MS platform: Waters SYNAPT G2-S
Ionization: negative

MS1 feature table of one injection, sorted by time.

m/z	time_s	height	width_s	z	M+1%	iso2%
254.926	14	4.4e2	29	-	-	-
366.929	19	5.8e2	14	-	-	-
650.869	25	4.9e2	9	-	-	-
434.916	26	5.1e2	7	-	-	-
524.886	29	6.2e2	29	-	-	-
512.852	35	4.0e2	10	-	-	-
654.847	36	5.0e2	6	-	-	-
184.877	38	1.0e3	5	-	-	-
303.001	39	2.3e3	4	-	-	-
280.020	39	2.3e3	4	-	-	-
358.008	39	1.7e3	4	-	-	-
241.012	39	1.4e3	7	-	-	-
346.991	39	9.4e2	4	-	-	-
304.999	39	9.3e2	4	-	-	-
234.868	39	9.3e2	3	-	-	-
230.849	39	8.2e2	4	-	-	-
360.004	39	8.0e2	4	-	-	-
374.940	39	6.7e2	3	-	-	-
337.979	39	5.4e2	4	-	-	-
316.981	40	2.8e3	4	-	-	-
144.870	40	1.9e3	4	-	-	-
378.982	40	1.4e3	4	-	-	-
146.867	40	1.4e3	4	-	-	-
228.852	40	9.9e2	4	-	-	-
168.991	40	7.1e2	4	-	-	-
257.819	40	6.5e2	4	-	-	-
148.864	40	5.6e2	4	-	-	-
319.045	40	5.0e2	4	-	-	-
366.027	40	4.3e2	4	-	-	-
289.033	41	3.6e3	5	1	10	-
258.038	41	3.4e3	5	-	-	-
317.054	41	2.3e3	5	1	11	-
211.001	41	1.9e3	6	-	-	-
154.928	41	1.1e3	5	-	-	-
223.832	41	1.1e3	4	-	-	-
229.012	41	8.7e2	6	-	-	-
170.894	41	8.5e2	4	-	-	-
835.282	41	8.1e2	5	-	-	-
199.001	41	7.2e2	4	-	-	-
179.842	41	5.8e2	4	-	-	-
